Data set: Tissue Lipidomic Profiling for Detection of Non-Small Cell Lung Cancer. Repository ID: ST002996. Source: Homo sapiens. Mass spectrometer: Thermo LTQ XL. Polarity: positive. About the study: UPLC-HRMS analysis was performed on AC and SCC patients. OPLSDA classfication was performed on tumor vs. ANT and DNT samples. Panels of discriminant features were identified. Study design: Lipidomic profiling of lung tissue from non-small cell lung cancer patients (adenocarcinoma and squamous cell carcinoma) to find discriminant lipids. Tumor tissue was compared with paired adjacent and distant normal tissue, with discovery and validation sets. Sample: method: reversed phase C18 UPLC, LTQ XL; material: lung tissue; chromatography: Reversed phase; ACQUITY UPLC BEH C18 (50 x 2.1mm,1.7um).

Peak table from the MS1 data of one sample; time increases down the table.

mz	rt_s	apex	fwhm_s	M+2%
742.651	1018	7.7e3	9	-
919.718	1019	2.0e4	17	-
928.814	1019	1.3e4	9	-
899.751	1019	1.2e4	8	-
898.707	1019	1.1e4	4	-
899.842	1019	1.1e4	8	-
966.852	1019	9.1e3	10	-
965.829	1019	7.8e3	8	-
903.744	1020	7.1e4	17	-
108.539	1020	2.6e4	8	-
932.808	1020	2.6e4	6	19
945.733	1020	2.2e4	9	-
108.651	1020	1.3e4	6	-
962.818	1020	1.2e4	10	-
836.763	1020	8.6e3	9	-
892.830	1020	8.0e3	5	-
1124.909	1020	7.5e3	9	-
929.759	1021	7.9e4	9	14
1028.866	1021	3.8e4	10	31
906.791	1021	2.3e4	11	21
1446.030	1021	2.0e4	25	-
880.776	1021	1.9e4	7	-
981.791	1021	9.5e3	16	-
1313.190	1021	8.4e3	5	-
1339.207	1022	2.9e4	6	-
924.851	1022	2.2e4	12	-
924.756	1022	1.8e4	5	-
1289.192	1024	6.1e4	7	51
1424.395	1025	9.2e4	8	-
146.248	1025	4.2e4	5	-
146.137	1025	4.2e4	4	-
874.848	1025	3.6e4	7	-
900.864	1025	2.3e4	7	-
386.379	1025	2.2e4	8	-
875.851	1025	2.1e4	7	-
874.726	1025	2.0e4	10	-
1264.177	1025	1.7e4	7	-
1320.162	1025	1.7e4	8	56
199.099	1025	1.7e4	9	-
1263.175	1025	1.2e4	7	-
827.713	1025	1.2e4	9	-
874.686	1025	1.1e4	4	-
283.754	1026	2.7e4	9	-
1017.936	1026	9.7e3	9	-
918.813	1026	9.0e3	9	-
199.106	1026	8.2e3	8	-
100.314	1027	7.2e4	9	-
941.831	1027	1.6e4	7	-
218.700	1027	1.3e4	8	-
942.852	1027	1.3e4	18	-
1055.886	1027	1.1e4	9	-
225.204	1027	1.1e4	8	-
429.171	1027	1.1e4	8	-
1138.925	1027	1.0e4	7	-
218.951	1027	8.3e3	8	-
1299.183	1027	8.2e3	4	-
916.819	1027	8.2e3	6	-
853.729	1028	5.9e4	10	18
895.717	1028	3.9e4	9	-
1080.898	1028	2.0e4	6	30
273.506	1028	1.8e4	14	-
916.836	1028	1.7e4	15	-
869.702	1028	1.3e4	9	-
900.772	1029	5.1e4	7	-
875.764	1029	4.6e4	7	-
900.836	1029	4.5e4	6	26
938.819	1029	2.4e4	14	-
926.781	1029	1.9e4	16	-
875.690	1029	8.2e3	5	-
1102.312	1029	7.6e3	6	-
1499.065	1030	5.4e4	26	-
912.804	1030	4.2e4	18	-
1445.025	1030	2.9e4	25	-
921.732	1030	2.3e4	11	26
108.539	1030	1.7e4	5	-
199.101	1030	1.5e4	8	-
429.163	1030	1.1e4	5	-
1475.997	1030	1.1e4	30	-
982.792	1030	7.8e3	8	-
1051.916	1031	7.9e3	9	-
1473.050	1031	7.4e4	28	-
1393.255	1031	4.7e4	6	47
199.095	1031	1.0e4	8	-
1420.273	1032	3.9e4	6	15
1419.268	1032	2.7e4	6	-
958.822	1032	1.2e4	15	-
930.830	1032	9.7e3	10	-
927.780	1032	8.3e3	12	-
105.872	1033	8.4e4	10	-
1498.414	1033	7.9e4	7	-
105.984	1033	5.4e4	10	-
960.840	1033	1.5e4	13	-
956.846	1033	8.8e3	7	-
973.764	1033	8.2e3	8	-
984.810	1033	7.3e3	8	-
957.790	1034	3.3e4	8	20
106.095	1034	1.3e4	6	-
927.864	1034	1.0e4	12	-
926.873	1034	9.7e3	10	-
744.667	1035	3.6e4	7	13
108.763	1035	1.4e4	8	-
926.792	1035	1.3e4	11	-
974.767	1035	8.4e3	6	-
931.774	1036	5.5e4	11	-
914.820	1036	5.4e4	11	-
810.757	1036	5.0e4	9	15
934.824	1036	2.6e4	9	19
947.748	1036	1.5e4	11	-
967.848	1036	7.4e3	17	-
1004.867	1037	9.9e4	11	-
882.794	1037	4.9e4	6	-
908.809	1037	4.9e4	9	-
1474.058	1037	4.1e4	28	-
1030.882	1037	3.6e4	7	-
1447.042	1037	2.5e4	25	-
940.835	1037	2.2e4	13	-
1056.896	1037	1.2e4	7	-
968.866	1037	9.9e3	9	-
983.805	1037	8.8e3	9	-
856.776	1040	1.4e4	10	-
876.897	1041	1.0e4	4	-
876.714	1041	9.4e3	9	-
902.912	1041	7.8e3	9	-
920.830	1041	7.6e3	10	-
902.891	1041	7.5e3	11	-
910.824	1042	2.8e4	21	27
876.758	1042	1.8e4	9	-
876.862	1042	1.7e4	8	-
876.742	1042	1.4e4	4	-
850.846	1042	9.5e3	8	-
902.749	1042	9.5e3	9	-
902.738	1042	7.6e3	10	-
100.538	1043	5.0e4	9	-
197.237	1043	2.1e4	17	-
219.204	1043	8.9e3	9	-
891.814	1043	8.8e3	7	-
960.893	1043	8.6e3	9	-
907.774	1044	8.5e4	10	16
197.235	1044	1.9e4	16	-
918.851	1044	1.5e4	9	-
871.719	1044	1.4e4	8	-
944.867	1044	1.3e4	9	35
199.101	1044	1.3e4	10	-
892.838	1044	1.0e4	10	-
943.848	1044	9.5e3	13	-
429.153	1044	8.5e3	7	-
855.744	1045	7.2e4	8	15
103.206	1045	6.5e4	16	-
884.809	1045	3.7e4	8	16
103.317	1045	3.7e4	16	-
851.820	1045	2.2e4	5	-
897.733	1045	2.1e4	11	29
877.768	1045	1.9e4	8	-
923.749	1045	1.6e4	10	-
1319.289	1045	1.2e4	7	-
1475.375	1045	9.9e3	7	56
845.702	1045	7.5e3	8	-
829.728	1046	3.3e4	8	14
1303.212	1046	3.1e4	8	22
386.379	1046	2.7e4	9	-
1302.212	1046	2.4e4	7	-
902.857	1046	2.1e4	11	-
902.777	1046	2.1e4	11	-
197.239	1046	1.9e4	6	-
858.793	1046	1.7e4	8	-
1019.954	1046	1.6e4	8	-
963.859	1046	1.2e4	12	-
962.856	1046	1.0e4	13	-
1276.192	1046	9.1e3	9	-
1345.253	1047	7.6e4	7	55
668.636	1047	7.1e4	8	12
146.696	1047	4.3e4	6	-
146.585	1047	4.1e4	6	-
1324.193	1047	2.2e4	8	49
850.832	1047	1.8e4	9	-
877.846	1047	1.7e4	10	-
934.793	1047	1.5e4	15	-
824.813	1047	7.4e3	8	-
694.651	1048	4.1e4	7	14
1371.269	1048	2.0e4	7	55
1298.176	1048	8.3e3	7	43
355.369	1048	7.6e3	5	-
174.161	1049	4.7e4	27	-
720.667	1049	3.7e4	7	11
442.401	1049	2.8e4	14	-
1475.065	1049	1.8e4	24	23
1267.205	1049	8.8e3	5	-
106.096	1050	3.5e4	9	-
860.809	1050	3.2e4	7	21
933.790	1050	2.3e4	14	-
106.208	1050	2.1e4	7	-
1397.284	1050	1.3e4	6	56
1449.051	1050	1.2e4	37	-
339.346	1050	1.1e4	11	-
942.850	1050	9.4e3	12	-
916.835	1051	4.1e4	8	-
1006.882	1051	3.4e4	12	-
834.794	1051	2.2e4	7	20
959.806	1051	1.7e4	9	22
943.855	1051	9.9e3	9	-
